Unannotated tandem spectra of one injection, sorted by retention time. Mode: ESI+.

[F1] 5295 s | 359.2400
Product m/z, rel_int %
123.006, 19
137.050, 10
177.209, 7
183.087, 6
189.101, 10
191.173, 9
197.185, 10
211.091, 23
213.092, 7
235.136, 7
237.220, 11
239.126, 6
247.163, 11
253.193, 7
255.213, 16
259.233, 10
271.235, 23
285.237, 19
299.181, 48
300.217, 8
303.222, 7
315.143, 8
316.327, 12
317.185, 9
317.998, 7
323.207, 11
341.160, 100
342.149, 47

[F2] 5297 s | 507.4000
Product m/z, rel_int %
251.167, 5
252.144, 5
253.106, 7
265.240, 4
271.127, 5
321.258, 7
349.157, 6
377.249, 4
389.313, 5
393.266, 5
405.323, 5
407.382, 6
419.238, 6
425.189, 4
433.318, 8
445.484, 6
447.221, 40
448.284, 10
449.203, 16
449.967, 28
461.529, 24
462.342, 98
463.290, 5
465.410, 4
471.421, 14
488.566, 7
489.446, 100
490.328, 19

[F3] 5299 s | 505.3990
Product m/z, rel_int %
151.116, 7
209.142, 4
235.199, 7
282.983, 9
291.220, 4
297.138, 5
313.279, 4
323.064, 7
335.293, 6
377.215, 4
401.194, 4
405.357, 6
406.197, 5
417.202, 6
429.295, 4
431.450, 8
441.396, 4
445.274, 12
446.889, 17
448.698, 4
459.722, 4
461.242, 4
469.411, 8
471.346, 4
473.394, 4
487.401, 100
488.418, 11
496.839, 12

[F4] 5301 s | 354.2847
Product m/z, rel_int %
103.044, 100
175.039, 69
336.413, 8
337.212, 35

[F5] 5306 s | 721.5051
Product m/z, rel_int %
184.082, 18
285.179, 12
309.281, 9
326.991, 11
369.140, 10
417.300, 9
427.277, 9
445.139, 9
465.225, 9
489.386, 8
521.259, 8
531.439, 9
533.347, 10
559.261, 11
589.492, 19
591.607, 12
595.496, 9
597.435, 18
619.529, 10
635.405, 10
636.385, 8
647.449, 16
661.555, 80
663.584, 23
686.013, 11
702.703, 13
703.559, 100
704.541, 17

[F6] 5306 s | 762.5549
Product m/z, rel_int %
100.112, 100
184.073, 88
185.077, 3
495.266, 7
551.327, 15
607.391, 11
663.450, 3

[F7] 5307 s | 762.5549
Product m/z, rel_int %
183.947, 20
607.515, 9
663.432, 100
702.558, 4
744.538, 11
745.639, 4

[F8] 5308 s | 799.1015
Product m/z, rel_int %
184.054, 15
429.277, 21
517.479, 9
551.449, 12
593.342, 9
604.507, 13
605.392, 19
607.678, 11
617.377, 10
637.077, 18
657.782, 18
681.698, 9
697.514, 9
699.522, 9
710.856, 14
711.819, 29
714.496, 9
725.580, 10
737.985, 20
738.782, 13
739.707, 81
740.688, 44
741.570, 28
755.629, 24
756.716, 9
763.630, 10
780.722, 58
781.821, 100

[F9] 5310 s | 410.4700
Product m/z, rel_int %
100.046, 11
123.061, 7
164.119, 6
195.099, 5
216.956, 100
237.115, 5
297.119, 5
311.169, 5
323.198, 8
350.323, 25
351.322, 13
352.336, 10
365.312, 5
368.364, 6
369.181, 11
374.308, 8
375.317, 5
392.379, 70
393.350, 49

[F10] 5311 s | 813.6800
Product m/z, rel_int %
183.940, 100
184.871, 3
606.542, 3
628.561, 14
673.600, 6
725.633, 6
728.561, 4
739.363, 6
753.682, 10
754.566, 5
755.697, 6
778.829, 4
795.666, 55
796.652, 6

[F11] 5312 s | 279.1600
Product m/z, rel_int %
123.054, 6
148.937, 26
151.071, 3
165.147, 4
167.021, 9
181.042, 5
191.112, 4
205.002, 100
209.127, 3
219.152, 9
221.151, 8
222.088, 3
223.034, 3
233.107, 7
237.151, 5
243.155, 15
251.210, 7
261.123, 59
262.091, 3

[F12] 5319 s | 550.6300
Product m/z, rel_int %
221.066, 34
270.185, 20
295.108, 20
350.327, 19
369.128, 32
443.242, 21
451.398, 6
477.449, 6
490.543, 16
491.437, 8
495.374, 37
514.509, 9
532.677, 100
533.355, 100
534.271, 10
541.909, 5

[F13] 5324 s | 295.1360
Product m/z, rel_int %
123.081, 12
149.191, 6
151.142, 3
153.170, 3
165.089, 5
177.213, 3
181.171, 4
193.203, 4
206.995, 100
207.902, 6
209.037, 6
221.259, 5
223.265, 3
225.016, 9
235.141, 11
237.062, 100
239.280, 4
253.244, 6
259.283, 11
263.296, 5
267.288, 5
277.163, 73
278.236, 4

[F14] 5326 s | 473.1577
Product m/z, rel_int %
103.075, 27
116.968, 20
123.042, 11
137.056, 5
137.096, 4
181.084, 8
184.989, 4
193.083, 5
195.036, 100
195.100, 5
207.098, 4
209.078, 8
211.091, 4
237.083, 43
239.125, 5
251.126, 5
253.143, 6
255.120, 15
267.120, 11
281.135, 6
296.941, 12
305.094, 5
313.163, 7
325.160, 9
341.155, 8
361.157, 21
399.199, 8
417.219, 26

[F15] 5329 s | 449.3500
Product m/z, rel_int %
95.085, 36
106.850, 42
109.101, 100
123.042, 37
123.116, 93
149.024, 81
150.027, 82
287.004, 31
324.203, 36
361.308, 42
389.224, 38
415.809, 36
423.468, 29
431.281, 55
431.361, 50

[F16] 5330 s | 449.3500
Product m/z, rel_int %
85.095, 31
86.094, 13
99.064, 22
100.117, 11
141.038, 75
142.074, 64
143.028, 19
149.048, 5
289.171, 48
290.214, 94
291.155, 100
307.279, 8
308.253, 34
309.185, 39
319.307, 5
335.207, 5
361.266, 11
375.351, 6
387.243, 5
389.294, 27
391.340, 13
405.418, 4
407.411, 5
421.497, 5
431.352, 83
432.271, 12
433.113, 27
449.357, 78

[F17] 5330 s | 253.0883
Product m/z, rel_int %
95.086, 3
100.112, 6
108.927, 71
109.101, 5
116.968, 7
126.937, 14
132.963, 22
149.133, 3
150.973, 6
168.984, 100
179.067, 5
195.036, 7
195.100, 4
211.031, 21
217.158, 3
235.166, 4

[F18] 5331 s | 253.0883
Product m/z, rel_int %
123.055, 3
168.987, 8
179.150, 5
193.011, 16
195.036, 22
197.021, 5
207.226, 7
210.984, 100
211.867, 3
217.214, 9
225.191, 4
235.167, 41

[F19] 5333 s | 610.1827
Product m/z, rel_int %
100.112, 3
149.045, 17
167.055, 4
221.084, 28
239.095, 14
266.999, 5
281.051, 14
283.263, 10
285.010, 29
299.062, 18
344.976, 5
355.070, 100
400.985, 13
415.037, 10
418.995, 7

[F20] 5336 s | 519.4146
Product m/z, rel_int %
253.184, 11
255.086, 10
281.146, 7
313.193, 9
327.207, 5
345.248, 5
363.356, 6
371.229, 5
385.251, 5
387.283, 9
389.246, 6
403.260, 10
407.231, 5
417.340, 5
431.333, 15
443.206, 5
445.276, 21
457.553, 7
459.355, 29
460.367, 10
461.374, 22
473.345, 11
474.499, 9
475.467, 5
483.525, 10
501.347, 100
502.312, 22
503.315, 13

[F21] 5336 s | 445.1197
Product m/z, rel_int %
100.112, 19
103.075, 5
123.042, 14
123.117, 5
137.057, 8
139.073, 5
149.023, 7
149.045, 41
167.055, 7
181.084, 19
183.062, 13
186.033, 5
195.099, 18
197.079, 8
209.080, 6
225.044, 8
237.146, 19
239.126, 12
253.142, 17
255.120, 19
269.138, 6
283.115, 7
313.163, 30
324.986, 6
329.155, 8
341.018, 56
359.029, 100
371.202, 8

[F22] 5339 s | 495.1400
Product m/z, rel_int %
259.065, 100
383.141, 11
439.203, 22

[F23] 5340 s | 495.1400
Product m/z, rel_int %
259.043, 100
259.936, 3
435.360, 4
439.211, 21
476.481, 4
477.414, 7

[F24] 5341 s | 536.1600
Product m/z, rel_int %
100.112, 4
147.065, 4
149.045, 43
167.055, 9
221.084, 12
223.063, 10
239.094, 5
281.051, 77
299.062, 100
320.919, 5
326.966, 4
341.018, 10
344.976, 12
358.844, 4
359.028, 15
415.037, 61
417.857, 17
451.863, 5
476.870, 41
503.107, 10

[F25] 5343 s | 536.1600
Product m/z, rel_int %
281.051, 22
503.139, 34
517.522, 5
519.128, 100

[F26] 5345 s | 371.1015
Product m/z, rel_int %
116.968, 22
149.045, 5
195.036, 100
266.999, 4
268.950, 8
285.010, 18
310.997, 7
329.007, 5
355.070, 11

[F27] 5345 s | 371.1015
Product m/z, rel_int %
128.979, 3
146.979, 3
241.139, 4
259.137, 10
283.009, 6
328.979, 12
353.188, 5
355.041, 100

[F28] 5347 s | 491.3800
Product m/z, rel_int %
177.168, 4
263.187, 4
333.208, 9
335.282, 6
345.269, 5
373.331, 5
377.359, 6
379.243, 4
391.312, 6
392.343, 7
403.254, 14
415.195, 5
417.315, 11
419.207, 5
429.426, 6
431.326, 39
432.231, 4
433.303, 17
434.249, 5
435.295, 11
445.504, 6
446.498, 8
449.868, 6
455.439, 10
456.254, 5
473.353, 100
474.389, 20
475.477, 5

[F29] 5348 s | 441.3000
Product m/z, rel_int %
122.971, 11
129.062, 15
195.173, 10
197.091, 13
209.091, 9
237.169, 21
239.197, 9
251.134, 26
253.132, 21
255.161, 17
267.200, 11
269.275, 31
283.198, 26
293.239, 17
295.214, 11
309.231, 29
311.246, 28
315.247, 22
325.254, 9
351.275, 9
353.225, 26
367.265, 32
381.211, 55
383.180, 17
395.336, 15
399.463, 11
423.336, 100
424.332, 40

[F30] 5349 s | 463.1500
Product m/z, rel_int %
375.333, 3
403.220, 6
405.393, 3
427.352, 3
444.425, 5
445.920, 100
446.665, 5

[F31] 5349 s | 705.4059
Product m/z, rel_int %
100.112, 5
123.041, 6
137.056, 5
165.047, 4
181.082, 9
184.073, 47
195.100, 7
237.150, 5
239.127, 4
253.143, 6
259.065, 100
265.856, 4
338.143, 4
385.439, 4
408.838, 4
417.687, 4
453.219, 11
469.329, 28
518.568, 4
540.546, 4
579.360, 19
629.903, 5

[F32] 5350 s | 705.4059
Product m/z, rel_int %
184.037, 6
258.986, 55
469.325, 100
470.110, 3
573.372, 6
575.438, 6
579.437, 10
631.364, 7
645.497, 9
647.585, 3
686.661, 4
687.579, 19
688.604, 3

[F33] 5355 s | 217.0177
Product m/z, rel_int %
105.067, 3
114.075, 3
115.120, 6
116.998, 6
119.089, 7
125.103, 6
132.907, 5
135.162, 4
141.102, 4
147.172, 6
154.177, 4
155.064, 25
157.129, 100
158.012, 21
159.081, 14
161.196, 8
173.064, 79
174.189, 4
175.139, 16
176.034, 83
183.186, 8
185.033, 12
189.183, 8
198.173, 9
199.141, 85
200.084, 10

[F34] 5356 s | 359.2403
Product m/z, rel_int %
113.055, 13
123.031, 24
137.063, 16
182.786, 11
195.025, 10
197.040, 17
211.008, 20
213.211, 17
229.093, 8
237.092, 17
247.104, 11
255.210, 20
256.156, 8
259.194, 9
271.147, 32
285.211, 23
299.190, 47
300.099, 13
301.130, 20
313.307, 14
314.171, 26
315.192, 12
316.962, 32
323.218, 15
324.306, 8
341.163, 100
342.210, 57
343.093, 10

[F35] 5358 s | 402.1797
Product m/z, rel_int %
100.102, 32
123.083, 6
179.200, 7
191.229, 4
199.124, 5
238.076, 5
249.233, 4
253.142, 6
255.176, 9
284.300, 5
285.278, 5
294.986, 6
311.342, 5
312.216, 10
325.291, 8
330.189, 5
339.330, 13
342.208, 13
344.310, 13
346.151, 4
355.163, 6
356.282, 7
357.291, 14
366.406, 9
367.300, 12
383.395, 35
384.306, 64
385.225, 100

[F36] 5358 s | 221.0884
Product m/z, rel_int %
102.952, 2
104.968, 6
116.968, 4
118.984, 58
132.999, 3
161.031, 42
179.041, 14
221.088, 100

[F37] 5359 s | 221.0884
Product m/z, rel_int %
95.073, 4
109.115, 3
121.041, 4
125.036, 12
132.999, 5
135.075, 7
137.053, 11
149.125, 4
151.054, 5
161.103, 43
163.074, 17
165.055, 30
177.131, 10
179.070, 18
180.031, 8
193.204, 15
203.158, 100
204.209, 15

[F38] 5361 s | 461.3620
Product m/z, rel_int %
100.112, 9
123.042, 5
137.057, 5
143.069, 3
149.023, 100
167.033, 3
181.083, 5
195.099, 8
255.121, 18
269.136, 8
387.168, 8
389.251, 7

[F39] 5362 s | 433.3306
Product m/z, rel_int %
85.103, 29
99.085, 15
127.078, 52
141.056, 62
148.981, 19
208.981, 5
210.958, 9
275.131, 89
289.111, 100
293.139, 26
307.204, 25
319.011, 7
320.930, 62
321.961, 5
322.895, 44
345.086, 5
373.129, 6
375.294, 5
414.489, 4
415.393, 24
416.310, 7

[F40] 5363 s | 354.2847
Product m/z, rel_int %
103.052, 100
175.078, 67
337.252, 29

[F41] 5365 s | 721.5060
Product m/z, rel_int %
123.040, 10
184.073, 100
185.077, 14
189.936, 6
195.098, 7
255.125, 7
297.723, 6
399.273, 6
498.194, 6
525.741, 6
663.961, 6
665.364, 8
713.094, 6

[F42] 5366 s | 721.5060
Product m/z, rel_int %
184.107, 28
379.164, 13
407.358, 16
475.524, 33
485.456, 30
517.556, 14
531.436, 17
533.480, 29
547.521, 16
559.454, 13
561.488, 16
575.430, 31
589.455, 15
591.453, 38
605.459, 15
633.466, 30
647.579, 29
661.585, 74
663.558, 24
664.667, 19
673.371, 20
676.885, 13
677.552, 14
685.664, 19
691.485, 13
702.842, 40
703.627, 100
704.613, 21

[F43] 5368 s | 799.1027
Product m/z, rel_int %
411.012, 9
421.408, 9
425.248, 8
429.222, 12
463.286, 7
495.224, 7
525.569, 8
551.536, 7
605.329, 13
616.960, 14
657.644, 10
658.733, 8
676.004, 8
680.758, 8
699.775, 9
710.722, 10
712.898, 9
725.746, 11
737.945, 17
739.538, 86
740.681, 28
741.601, 13
755.757, 17
756.722, 8
763.102, 10
765.411, 9
780.755, 51
781.672, 100

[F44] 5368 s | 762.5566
Product m/z, rel_int %
100.112, 100
184.073, 95
185.077, 4
495.265, 10
551.328, 15
607.390, 8

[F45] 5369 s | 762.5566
Product m/z, rel_int %
183.962, 20
607.526, 9
662.899, 7
663.516, 100
744.694, 10
745.744, 5

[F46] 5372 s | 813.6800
Product m/z, rel_int %
184.007, 100
185.045, 4
619.026, 3
628.587, 12
651.457, 3
659.666, 4
683.503, 5
725.464, 4
728.627, 4
753.776, 11
754.690, 7
755.719, 7
756.769, 5
767.556, 3
769.745, 3
795.718, 54
796.771, 6

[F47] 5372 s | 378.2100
Product m/z, rel_int %
95.086, 46
99.044, 53
109.101, 49
110.900, 30
123.080, 65
123.117, 44
136.991, 30
167.105, 30
202.910, 27
222.151, 40
239.002, 35
293.010, 29
319.997, 56
335.833, 47
360.258, 100

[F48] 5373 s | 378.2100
Product m/z, rel_int %
99.027, 16
111.129, 9
113.064, 10
115.061, 10
123.088, 17
127.107, 7
141.097, 9
151.095, 9
155.050, 12
171.027, 9
205.082, 7
231.108, 7
248.143, 17
261.132, 8
289.191, 13
290.226, 16
304.244, 9
315.191, 8
317.279, 8
318.172, 38
333.274, 27
334.357, 13
336.281, 9
342.302, 10
343.242, 12
359.361, 26
360.251, 100
361.266, 70

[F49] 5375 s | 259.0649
Product m/z, rel_int %
112.071, 5
119.099, 5
123.167, 5
139.186, 4
143.078, 8
152.150, 4
156.963, 25
161.128, 5
168.990, 7
171.058, 6
175.047, 20
177.093, 5
184.995, 6
189.184, 5
197.152, 3
199.052, 38
200.126, 8
201.186, 3
202.207, 4
203.186, 5
211.136, 8
213.072, 6
215.012, 14
216.988, 69
218.074, 5
241.091, 100
242.047, 14
242.948, 4

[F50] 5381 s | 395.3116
Product m/z, rel_int %
109.122, 7
111.094, 5
123.099, 9
124.985, 5
137.071, 7
151.123, 10
165.176, 5
179.108, 6
193.157, 9
233.152, 5
235.226, 5
237.193, 6
283.102, 4
289.189, 6
293.221, 4
295.136, 8
305.192, 4
307.262, 9
317.214, 5
321.121, 6
335.208, 24
337.167, 8
349.413, 5
351.275, 5
353.236, 5
359.424, 13
377.240, 100
378.142, 13

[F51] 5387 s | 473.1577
Product m/z, rel_int %
100.111, 4
103.076, 18
116.968, 19
123.042, 9
139.073, 4
181.083, 8
193.083, 6
195.036, 100
195.099, 5
209.078, 9
211.094, 6
237.083, 40
237.111, 3
255.120, 10
267.120, 13
281.135, 6
296.941, 6
313.162, 4
325.163, 5
341.156, 8
361.155, 11
399.198, 3
404.866, 3
417.219, 20

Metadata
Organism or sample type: Mus musculus
Instrument: LTQ Orbitrap Velos
Preparation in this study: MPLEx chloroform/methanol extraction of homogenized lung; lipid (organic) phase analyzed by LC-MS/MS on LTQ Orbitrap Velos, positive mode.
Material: lung
Time: 1 days
Method: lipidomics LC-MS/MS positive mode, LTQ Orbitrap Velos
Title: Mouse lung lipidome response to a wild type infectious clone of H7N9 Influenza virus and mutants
